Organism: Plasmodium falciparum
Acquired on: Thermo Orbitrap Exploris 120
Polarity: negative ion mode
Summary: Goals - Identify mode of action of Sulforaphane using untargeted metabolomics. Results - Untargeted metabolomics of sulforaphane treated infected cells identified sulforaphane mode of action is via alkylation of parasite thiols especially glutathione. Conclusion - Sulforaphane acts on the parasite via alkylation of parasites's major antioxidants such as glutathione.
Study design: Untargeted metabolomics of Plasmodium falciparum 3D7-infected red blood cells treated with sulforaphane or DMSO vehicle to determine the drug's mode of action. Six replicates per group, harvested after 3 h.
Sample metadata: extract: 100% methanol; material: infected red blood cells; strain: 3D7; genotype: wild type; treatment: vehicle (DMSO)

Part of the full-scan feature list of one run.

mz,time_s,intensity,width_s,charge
201.077,362,3.1e5,4,-
254.103,362,3.1e5,5,-
87.045,362,3.1e5,19,-
439.140,362,2.8e5,4,-
199.098,362,2.8e5,6,-
243.124,362,2.6e5,5,-
213.077,362,2.6e5,5,-
175.098,362,2.5e5,4,-
127.040,362,2.4e5,4,-
203.092,362,2.3e5,4,-
173.082,362,2.2e5,4,-
173.046,362,2.2e5,6,-
199.061,362,2.1e5,5,-
170.082,362,2.1e5,6,-
224.093,362,2.1e5,9,-
231.088,362,2.1e5,5,-
233.103,362,1.7e5,3,-
215.092,362,1.6e5,5,-
732.522,362,1.5e5,15,-
217.108,362,1.4e5,6,-
93.034,362,1.4e5,139,-
667.423,362,3.1e5,4,-
209.046,362,3.0e5,4,-
598.391,362,2.8e5,11,-
292.061,362,2.8e5,7,-
516.331,362,2.6e5,102,-
129.056,362,2.3e5,8,-
221.093,362,2.0e5,5,-
231.135,362,1.7e5,4,-
143.071,362,1.4e5,8,-
514.673,363,4.4e5,4,2
254.698,363,3.8e5,4,-
380.257,363,2.6e5,4,-
138.056,364,5.8e5,5,-
297.066,364,5.2e5,8,-
501.665,364,2.6e5,5,2
1030.354,364,1.8e5,6,-
381.123,364,1.6e5,5,-
1004.338,364,1.5e5,6,-
846.587,364,1.1e5,22,-
853.925,364,8.8e4,5,-
957.695,365,8.9e4,58,-
984.724,365,8.5e4,16,-
93.020,366,8.2e4,6,-
212.835,366,7.8e4,99,-
775.474,367,8.2e4,85,-
139.059,368,7.9e4,11,-
716.524,368,6.7e4,36,1
876.690,369,1.0e5,39,-
717.387,370,2.0e5,17,-
196.867,370,1.1e5,82,-
817.512,370,8.3e4,89,-
665.327,371,1.0e5,14,-
956.692,372,2.3e5,112,-
971.710,372,6.7e4,36,-
194.869,373,1.2e5,79,-
265.050,373,3.5e5,16,1
137.036,373,1.3e5,14,-
688.331,373,1.2e5,16,-
718.390,373,7.3e4,16,-
85.029,377,1.4e5,24,-
473.311,379,1.6e5,98,-
603.343,381,7.6e4,14,-
379.154,382,1.4e5,11,-
122.025,382,8.8e4,21,-
536.236,382,8.0e4,17,-
150.056,382,7.5e4,12,-
639.445,383,1.3e5,26,-
205.832,383,8.1e4,106,-
187.109,383,4.6e5,26,-
618.391,383,1.6e5,88,-
469.278,383,7.3e4,14,-
93.001,383,6.7e4,8,-
277.119,383,6.6e4,18,-
586.328,386,6.3e5,13,1
308.125,387,7.3e5,21,-
133.992,387,2.6e5,14,-
469.340,387,9.6e4,69,-
214.833,388,7.4e4,31,-
519.213,391,8.0e4,17,-
309.128,392,1.2e5,20,-
502.288,392,7.3e4,87,-
267.146,393,3.4e5,24,1
217.119,394,6.9e5,38,1
177.040,394,9.9e4,16,-
529.242,396,1.1e5,15,-
154.014,397,1.7e5,12,-
93.020,397,6.7e4,14,-
895.624,397,6.5e4,26,-
669.456,398,2.3e5,37,-
618.355,398,1.1e5,14,-
616.372,398,8.7e4,54,-
186.056,400,3.6e5,13,-
397.143,400,1.0e5,11,-
623.268,400,6.4e4,16,-
670.459,401,9.5e4,32,-
401.183,402,1.8e5,15,-
105.936,405,2.7e5,103,-
168.050,405,1.1e5,75,-
169.098,406,1.9e5,93,-
